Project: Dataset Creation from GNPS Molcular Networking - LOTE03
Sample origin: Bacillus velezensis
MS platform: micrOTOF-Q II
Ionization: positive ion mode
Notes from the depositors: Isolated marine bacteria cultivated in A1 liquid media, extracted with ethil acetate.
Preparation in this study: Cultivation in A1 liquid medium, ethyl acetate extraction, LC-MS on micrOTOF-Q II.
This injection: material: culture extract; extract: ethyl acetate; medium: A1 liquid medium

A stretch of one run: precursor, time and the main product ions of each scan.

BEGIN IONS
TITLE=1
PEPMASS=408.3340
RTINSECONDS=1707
95.084 88
96.073 38
101.045 32
103.060 58
109.095 58
119.083 23
130.043 32
136.038 25
227.197 69
258.171 26
263.137 30
271.225 32
275.190 25
276.190 22
279.178 27
283.183 23
310.105 24
311.215 32
319.134 30
329.209 34
331.355 26
337.247 26
343.248 25
347.153 25
355.331 22
360.315 59
372.323 26
373.322 45
375.269 28
379.183 23
389.331 30
390.287 32
391.345 100
393.230 26
406.142 32
406.340 75
END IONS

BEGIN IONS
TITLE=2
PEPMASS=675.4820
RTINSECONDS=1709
91.043 12
115.085 11
119.070 11
265.163 20
285.276 36
286.292 15
291.226 51
297.234 14
305.240 16
306.245 16
309.205 29
313.206 13
327.760 24
329.300 43
335.263 12
349.261 16
349.775 16
353.225 20
397.242 15
398.239 13
399.242 42
423.317 11
443.266 17
447.302 19
523.413 11
525.374 52
526.365 19
543.390 27
583.436 28
584.436 15
659.474 100
660.471 42
661.448 12
667.491 19
672.533 11
673.478 26
END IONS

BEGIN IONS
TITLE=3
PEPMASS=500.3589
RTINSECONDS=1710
91.050 6
100.072 5
103.051 7
105.058 9
107.085 6
121.074 6
271.155 24
291.232 69
292.228 15
315.178 13
333.255 6
335.267 9
336.252 6
352.036 5
357.184 42
358.189 12
359.191 6
397.301 11
421.337 5
441.316 6
442.333 7
447.391 5
457.306 6
463.444 6
464.295 5
480.474 22
481.473 11
482.497 8
483.315 14
483.461 9
484.329 6
485.317 7
497.361 6
498.322 11
498.575 5
500.358 100
END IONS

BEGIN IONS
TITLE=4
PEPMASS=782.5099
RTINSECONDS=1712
97.057 2
111.108 3
117.072 3
126.055 2
252.043 2
265.108 2
277.221 3
283.169 2
296.253 3
317.085 3
323.200 2
337.220 2
339.176 2
355.253 3
383.192 2
392.345 2
409.313 4
423.324 4
451.331 3
469.294 2
512.360 2
523.392 3
549.483 2
610.397 2
646.198 2
691.759 2
709.495 2
722.834 3
727.523 3
729.547 2
746.535 4
751.506 3
764.659 4
766.391 3
767.453 2
782.504 100
END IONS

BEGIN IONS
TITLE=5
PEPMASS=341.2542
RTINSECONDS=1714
91.044 7
93.059 4
95.081 4
107.106 7
110.994 1
123.112 7
149.065 4
239.152 7
267.013 4
267.132 4
270.181 6
275.233 10
276.298 5
283.251 5
292.787 2
292.925 2
293.254 37
294.245 5
298.158 4
301.177 6
301.292 5
303.677 2
306.273 4
307.215 3
310.192 3
311.052 3
322.235 8
323.349 4
325.275 11
327.095 4
339.056 2
339.210 4
339.658 1
341.250 100
END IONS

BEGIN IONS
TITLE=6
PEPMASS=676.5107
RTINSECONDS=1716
91.046 7
109.101 8
119.082 7
121.066 10
279.157 11
287.229 9
291.228 63
292.231 14
305.258 9
313.193 13
317.252 6
321.246 7
324.190 8
331.254 12
333.258 7
335.265 14
349.275 18
355.223 7
375.275 10
381.224 15
399.232 54
400.232 7
443.248 7
467.358 12
485.338 8
525.380 92
526.376 34
543.391 10
583.419 23
584.430 11
621.415 7
659.467 100
660.471 46
661.464 16
673.489 9
674.369 12
END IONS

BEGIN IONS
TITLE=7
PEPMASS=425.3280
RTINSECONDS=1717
99.078 2
121.024 4
149.025 8
291.223 9
321.308 8
322.319 2
329.313 3
355.260 5
365.184 2
373.348 4
389.331 9
390.352 3
391.350 4
407.345 4
423.307 100
END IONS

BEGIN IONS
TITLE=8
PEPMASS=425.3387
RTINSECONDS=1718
95.085 3
107.075 2
121.096 4
149.026 6
277.208 3
291.230 13
321.314 8
329.320 3
355.265 4
389.347 13
390.348 4
391.359 9
407.356 6
408.362 2
409.366 2
423.306 100
END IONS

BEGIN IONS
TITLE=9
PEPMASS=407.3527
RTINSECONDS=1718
95.080 63
100.067 38
103.045 48
109.111 19
119.063 21
120.043 32
122.040 22
163.079 22
215.092 25
259.137 27
262.185 24
271.245 22
277.275 18
279.231 22
283.102 21
283.356 33
286.907 18
293.236 17
332.172 27
337.166 31
342.227 28
343.360 34
345.317 23
355.267 36
356.289 20
361.352 72
362.319 21
367.248 95
371.298 36
371.399 29
373.170 17
388.268 24
389.309 100
391.321 26
392.346 27
405.328 79
END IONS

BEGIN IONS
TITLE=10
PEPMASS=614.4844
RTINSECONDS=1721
133.083 3
271.261 10
309.186 4
315.291 18
316.293 3
327.197 5
349.261 2
353.217 4
371.232 5
415.258 29
416.264 7
509.402 8
553.432 3
581.386 2
594.336 2
597.189 2
597.455 100
598.460 37
599.463 6
601.418 3
612.408 3
614.487 88
END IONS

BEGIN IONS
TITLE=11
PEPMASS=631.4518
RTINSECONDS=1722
105.069 14
133.083 22
269.174 19
285.286 36
287.236 13
291.232 33
292.236 12
305.242 18
309.196 15
317.239 16
329.303 29
330.319 11
331.270 13
335.250 32
337.199 34
355.215 64
356.218 16
357.269 14
395.360 36
396.362 35
397.244 14
399.230 22
413.374 100
414.382 81
415.391 14
432.411 11
481.361 74
482.351 22
499.363 24
539.403 28
540.437 14
557.385 14
611.572 19
615.444 97
616.446 26
628.555 13
END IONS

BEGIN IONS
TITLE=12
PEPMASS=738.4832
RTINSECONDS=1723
91.048 4
95.074 3
96.039 2
103.033 2
117.068 3
121.087 1
129.095 1
163.067 3
259.984 1
279.142 1
305.242 2
309.325 2
329.245 2
338.140 2
339.267 2
355.277 2
365.251 2
377.309 3
395.375 2
395.791 2
409.228 2
418.264 2
472.282 2
551.514 3
583.401 1
589.348 2
645.537 2
703.482 2
705.623 2
720.535 2
722.460 3
723.398 2
723.643 2
735.513 8
736.502 10
738.481 100
END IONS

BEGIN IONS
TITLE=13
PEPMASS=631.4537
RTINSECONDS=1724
105.069 14
107.080 13
119.082 15
121.056 16
133.082 19
265.165 16
269.178 20
285.272 26
286.281 14
291.228 35
305.242 39
329.307 36
331.261 20
335.256 44
336.262 20
337.200 26
353.217 20
355.214 72
356.221 13
357.267 14
395.366 37
396.361 19
397.237 24
399.238 27
413.377 100
414.376 59
415.382 13
481.351 50
482.343 21
499.360 18
500.366 18
539.398 25
615.448 74
616.454 31
629.404 15
629.537 14
END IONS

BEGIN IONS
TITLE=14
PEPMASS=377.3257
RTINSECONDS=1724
95.048 32
105.074 22
141.096 24
145.054 25
153.037 22
173.081 18
200.144 13
234.791 12
250.922 22
251.044 62
255.240 100
259.214 11
265.210 18
269.018 16
273.056 18
275.749 10
277.056 16
284.310 30
293.093 9
299.221 38
300.283 30
312.741 11
314.204 20
315.194 24
317.244 23
318.214 25
318.341 22
321.224 20
333.246 22
344.257 20
345.184 16
358.208 12
361.123 28
361.274 43
374.788 9
375.271 38
END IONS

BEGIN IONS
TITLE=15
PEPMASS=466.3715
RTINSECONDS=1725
95.081 4
109.099 4
255.230 100
256.233 22
257.262 3
315.194 4
361.272 2
403.366 4
415.321 4
447.341 3
449.351 5
450.476 6
464.274 4
END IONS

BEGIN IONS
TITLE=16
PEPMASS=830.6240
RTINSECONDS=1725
157.126 3
266.176 4
289.136 4
291.212 6
293.115 3
310.137 3
331.246 7
340.150 3
340.303 3
344.250 3
349.367 3
350.278 10
351.262 3
367.241 3
385.287 3
407.290 3
421.375 3
432.347 4
445.217 4
448.341 3
452.361 4
457.347 3
463.322 4
484.384 3
525.411 5
540.376 3
565.485 4
679.436 3
714.734 4
717.438 3
813.564 4
814.579 5
815.567 9
816.437 4
819.388 4
830.614 100
END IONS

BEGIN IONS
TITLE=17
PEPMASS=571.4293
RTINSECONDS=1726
105.063 13
121.061 13
133.090 11
161.105 8
271.269 9
283.187 8
291.221 41
293.172 8
309.206 8
315.285 26
327.204 13
335.255 9
349.254 33
355.213 71
371.232 100
372.236 24
373.223 9
381.313 13
407.284 16
411.278 11
431.266 10
435.328 18
451.342 11
465.348 9
471.330 11
481.363 21
509.401 12
538.416 18
539.406 12
541.378 9
553.431 85
554.446 35
555.450 7
556.445 17
557.404 23
569.483 9
END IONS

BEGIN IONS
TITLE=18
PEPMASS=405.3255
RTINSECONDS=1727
94.059 35
105.076 28
110.067 36
110.997 57
162.132 26
177.108 37
255.224 82
256.272 33
257.211 26
267.102 26
270.105 31
280.070 31
281.280 25
283.280 23
285.172 36
289.230 33
291.254 26
292.058 40
299.261 33
307.290 30
324.133 23
333.261 23
350.236 25
355.257 28
361.299 43
363.373 27
367.206 41
368.308 26
370.269 37
372.312 36
376.316 34
380.825 26
386.268 27
388.269 24
403.106 30
403.285 100
END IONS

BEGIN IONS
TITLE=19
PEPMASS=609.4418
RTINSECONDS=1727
265.160 30
283.174 37
283.257 37
285.276 100
291.212 24
309.188 66
327.212 51
329.306 94
349.763 35
353.222 68
355.072 34
356.068 37
373.215 27
397.239 49
399.248 25
435.368 28
441.277 28
448.274 40
475.289 25
485.288 28
494.314 24
495.264 26
503.308 35
547.330 30
565.568 31
567.464 30
575.376 25
575.506 32
577.482 40
591.355 62
594.394 36
597.461 28
606.431 24
607.373 41
END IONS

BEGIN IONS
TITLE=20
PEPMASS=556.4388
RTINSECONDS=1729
105.066 10
154.093 20
256.254 9
269.187 10
272.145 14
273.148 25
290.154 10
301.238 10
313.270 15
348.091 10
355.065 8
357.059 9
357.202 9
371.233 24
382.390 14
409.207 9
411.347 23
412.341 100
413.329 23
414.346 10
423.308 12
429.366 22
501.318 18
521.410 22
522.398 18
528.422 18
529.445 15
536.388 12
537.547 14
538.442 47
539.431 42
553.333 17
553.441 10
553.610 19
554.333 26
554.589 34
END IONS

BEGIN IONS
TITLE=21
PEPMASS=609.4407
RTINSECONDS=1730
117.089 16
131.068 17
133.083 20
265.158 43
274.192 20
283.179 21
285.277 100
286.277 56
287.139 17
305.756 17
309.197 59
327.212 16
329.307 91
330.309 30
353.226 66
354.228 28
355.066 29
373.327 18
397.250 25
435.361 19
441.286 22
459.273 15
483.323 16
485.310 19
502.815 18
546.330 17
547.338 19
564.359 17
591.352 15
592.386 26
606.369 16
END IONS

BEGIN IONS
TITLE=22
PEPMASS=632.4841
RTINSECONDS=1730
107.079 8
119.082 6
121.067 12
131.073 8
269.177 26
279.162 15
287.235 16
289.235 7
291.231 49
292.235 10
293.185 8
297.174 7
305.251 18
311.183 7
313.193 7
315.184 8
317.253 7
331.263 24
335.261 68
336.256 15
337.201 32
338.195 10
355.213 83
356.209 22
375.297 7
399.231 8
423.306 12
441.331 8
481.350 83
482.355 23
499.369 7
539.399 30
540.403 10
615.444 100
616.454 43
617.439 16
END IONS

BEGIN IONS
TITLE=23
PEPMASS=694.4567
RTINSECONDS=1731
91.048 3
117.068 3
147.076 3
163.074 2
277.215 6
278.216 2
290.120 1
295.155 4
298.202 2
318.703 1
321.241 3
336.744 1
339.296 2
340.274 1
382.209 1
437.307 1
441.322 1
458.243 2
481.929 2
495.422 2
550.495 2
551.228 1
551.502 28
552.499 14
553.497 3
558.433 2
624.394 1
659.442 2
660.373 1
677.424 2
678.481 2
679.480 1
691.510 5
692.489 9
692.894 1
694.454 100
END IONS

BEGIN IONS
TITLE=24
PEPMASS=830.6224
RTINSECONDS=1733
115.088 3
117.089 3
283.161 3
290.179 3
291.215 4
325.154 3
331.245 10
332.238 5
351.240 3
356.277 3
367.255 3
381.167 2
407.300 5
409.314 4
413.277 3
423.309 6
424.345 4
425.317 4
431.221 3
449.360 4
452.340 3
455.322 4
465.337 3
544.999 2
560.016 2
568.255 2
591.509 3
628.256 3
648.446 3
700.551 3
786.620 3
813.612 6
814.629 14
815.576 6
816.596 4
830.618 100
END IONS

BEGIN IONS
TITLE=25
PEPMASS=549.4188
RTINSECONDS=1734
115.073 26
117.085 100
118.089 12
121.109 10
291.220 89
292.240 12
301.105 11
309.214 15
318.216 10
329.211 13
349.250 71
349.387 15
350.255 14
351.273 16
357.133 11
367.264 21
383.295 11
407.305 57
408.302 16
409.359 10
415.283 15
425.311 22
431.264 12
442.344 11
465.343 45
466.323 11
482.370 18
483.369 23
502.309 10
516.380 10
523.384 15
533.364 11
540.414 12
541.400 14
547.356 50
547.484 34
END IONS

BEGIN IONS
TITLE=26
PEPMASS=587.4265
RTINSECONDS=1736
117.090 17
131.073 10
133.084 36
269.162 8
285.276 36
287.240 12
291.228 83
292.239 9
293.175 23
305.247 31
309.190 16
311.186 81
312.190 25
315.175 9
329.196 12
329.303 38
330.295 9
331.265 30
332.265 12
345.275 10
349.273 40
350.272 12
353.225 15
355.211 44
356.210 12
397.245 14
427.303 15
437.324 40
455.335 27
485.282 12
495.362 40
496.381 18
513.374 10
571.421 100
572.423 30
585.482 9
END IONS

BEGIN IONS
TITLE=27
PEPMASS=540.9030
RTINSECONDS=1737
105.072 5
107.091 6
111.068 5
133.086 4
270.303 4
271.209 10
273.230 4
291.211 5
295.204 3
298.373 4
301.260 4
305.247 13
311.182 5
327.208 5
331.244 3
345.270 6
347.253 6
349.262 4
351.303 3
359.223 4
369.307 4
387.213 4
403.426 3
451.359 4
458.327 3
476.271 6
494.314 4
505.391 5
522.468 4
523.428 8
524.346 4
527.395 9
538.349 14
538.592 100
538.787 6
539.354 16
END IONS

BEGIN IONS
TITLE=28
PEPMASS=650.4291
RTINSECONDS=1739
91.048 8
93.071 1
103.036 1
109.103 1
117.061 1
119.078 2
121.063 2
124.074 1
147.096 1
159.167 1
163.082 3
277.211 5
278.209 1
283.248 2
295.148 2
321.234 4
341.195 1
355.262 3
356.255 1
367.352 1
380.329 16
381.335 7
409.280 1
413.263 1
489.333 1
509.436 1
510.460 1
513.296 1
521.272 2
522.276 2
615.435 1
633.394 2
635.283 1
647.449 3
648.569 28
650.427 100
END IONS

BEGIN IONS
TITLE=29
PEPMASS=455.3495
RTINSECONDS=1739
95.084 2
153.070 1
263.102 1
270.128 1
271.217 1
291.234 1
305.258 1
315.167 1
323.186 1
327.187 1
332.323 1
340.715 1
353.210 1
378.309 1
381.316 1
399.191 1
401.309 1
404.376 1
409.300 1
410.296 1
411.359 1
413.248 1
415.291 1
417.371 1
418.359 1
422.396 4
423.336 1
435.277 1
436.315 1
437.294 1
440.320 2
448.108 1
453.172 1
453.327 8
453.484 2
455.345 100
END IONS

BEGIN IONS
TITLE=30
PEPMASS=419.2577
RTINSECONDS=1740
93.063 2
95.080 8
101.093 3
105.069 8
109.093 4
111.078 2
113.095 3
116.042 3
117.067 7
121.101 2
129.011 2
259.207 8
273.212 4
277.215 65
278.219 9
279.102 4
281.245 6
282.259 4
293.772 3
294.214 3
295.223 100
296.225 15
339.229 3
347.288 8
348.285 3
353.282 2
357.196 2
361.269 3
365.305 58
366.301 15
367.331 4
372.279 2
377.325 3
382.339 2
383.359 5
417.259 20
END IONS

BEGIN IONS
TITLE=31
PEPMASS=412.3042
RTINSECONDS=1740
91.054 49
97.056 32
104.058 48
105.066 49
115.081 32
117.073 28
121.090 79
128.050 32
129.097 32
133.098 31
134.104 36
262.089 29
265.217 29
269.160 37
291.202 29
293.236 34
296.044 38
298.148 34
301.131 34
319.243 33
327.065 36
354.253 58
355.249 57
361.321 75
369.134 69
370.099 49
373.260 36
377.326 34
379.325 46
382.365 33
383.308 47
384.310 33
393.116 30
410.238 32
410.355 88
412.302 100
END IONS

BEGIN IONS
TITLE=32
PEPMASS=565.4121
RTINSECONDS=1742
133.089 55
265.160 58
281.289 51
282.304 55
283.172 23
284.248 21
285.274 58
296.318 29
297.229 36
298.340 77
299.339 25
309.196 57
310.316 25
312.320 96
313.328 27
327.194 41
329.307 100
330.310 24
353.213 69
354.228 31
355.256 42
357.145 48
371.224 27
391.329 23
397.248 39
428.345 26
475.282 23
485.308 22
503.312 26
546.546 22
547.349 54
548.324 27
549.449 24
562.568 67
563.301 52
563.565 84
END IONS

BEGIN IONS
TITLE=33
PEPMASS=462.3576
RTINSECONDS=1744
94.063 20
106.074 20
110.059 27
118.059 28
119.081 18
146.062 69
148.055 21
164.064 34
269.231 22
277.206 33
289.158 20
295.224 25
306.176 34
307.246 25
319.204 19
325.221 27
341.262 18
343.107 18
357.303 20
369.287 39
395.333 49
402.317 82
403.306 31
407.340 27
409.347 28
411.333 31
425.204 18
427.357 100
428.331 27
429.467 21
430.307 33
444.381 29
445.295 25
447.355 84
460.315 51
460.482 27
END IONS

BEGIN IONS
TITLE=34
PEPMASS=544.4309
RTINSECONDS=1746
105.066 21
119.075 21
121.063 15
133.093 11
261.218 10
271.162 15
287.238 12
291.227 33
292.231 13
293.177 14
301.258 8
305.245 100
306.239 15
311.186 78
312.193 11
317.275 9
325.212 11
331.285 9
335.263 19
336.245 8
345.269 12
349.263 11
353.201 8
388.241 8
393.317 8
411.309 14
451.348 14
452.351 12
470.346 11
507.326 8
524.345 11
525.334 9
527.390 91
528.399 23
542.355 11
542.571 11
END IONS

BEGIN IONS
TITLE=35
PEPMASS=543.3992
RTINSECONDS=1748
105.066 10
107.076 10
118.068 8
119.066 7
133.089 20
271.147 7
285.171 19
287.237 21
291.229 24
293.184 11
301.263 9
305.241 100
306.250 26
309.189 38
311.186 84
312.185 12
325.219 9
329.306 21
330.309 7
335.260 37
345.269 16
346.276 12
353.230 9
359.193 9
393.290 7
397.248 9
407.320 7
451.354 18
469.351 8
523.408 7
524.322 13
525.331 7
527.390 71
528.400 23
540.478 9
541.434 9
END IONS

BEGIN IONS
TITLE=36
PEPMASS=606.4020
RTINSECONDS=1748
91.048 10
94.061 1
103.057 2
117.060 2
118.081 2
163.076 7
269.194 1
269.711 1
277.217 11
278.227 2
295.151 2
296.173 1
303.238 1
305.235 3
309.260 2
321.245 3
322.245 2
332.198 1
345.155 2
355.051 1
426.320 1
469.306 2
471.324 3
472.360 2
477.271 4
480.243 2
484.282 1
486.431 1
496.155 1
589.372 5
591.381 1
600.460 1
603.447 5
604.413 7
604.530 3
606.401 100
END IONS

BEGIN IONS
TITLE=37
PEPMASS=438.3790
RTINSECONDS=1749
100.071 4
101.063 5
112.085 4
133.081 10
242.129 4
272.255 4
276.122 7
291.236 3
293.098 4
300.154 4
301.165 4
303.222 4
315.307 3
317.314 4
325.214 5
333.323 5
335.230 4
357.151 19
358.147 5
359.322 4
376.361 5
377.355 5
383.310 8
385.311 7
394.414 4
399.157 8
405.331 12
418.279 5
420.305 5
421.347 100
422.356 36
423.359 5
431.173 5
436.262 8
436.341 8
436.771 4
END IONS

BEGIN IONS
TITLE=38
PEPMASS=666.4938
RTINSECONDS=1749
105.072 3
107.081 3
115.070 7
117.095 7
262.206 5
281.238 6
291.212 6
292.225 3
295.698 3
311.207 6
311.298 4
339.280 3
354.227 3
357.134 5
369.340 8
379.268 4
380.343 5
381.328 17
382.347 5
383.348 7
391.332 3
407.298 4
409.299 5
465.330 6
509.448 8
515.350 3
523.469 100
524.477 46
525.479 9
533.331 3
534.345 3
540.427 4
633.398 4
663.383 3
663.588 21
664.598 29
END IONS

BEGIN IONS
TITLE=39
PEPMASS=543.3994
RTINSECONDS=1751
105.069 12
107.057 9
117.086 15
121.063 14
133.085 44
271.150 13
273.226 7
283.179 7
285.168 8
285.278 18
287.233 16
291.237 21
293.184 8
301.244 10
305.244 100
306.251 26
309.196 21
311.189 78
312.188 21
325.203 7
329.310 31
335.256 31
336.280 9
345.280 24
353.213 19
371.245 9
387.242 13
397.245 13
411.311 15
441.264 8
469.333 10
527.397 46
528.387 17
529.393 11
541.284 11
541.462 9
END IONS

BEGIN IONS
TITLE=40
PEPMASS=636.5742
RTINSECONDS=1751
98.092 4
291.236 1
335.247 1
336.257 3
355.203 1
356.217 3
357.230 1
380.331 53
381.332 14
382.337 2
481.349 1
482.363 4
483.358 1
616.463 4
617.451 2
633.482 5
634.475 4
636.570 100
END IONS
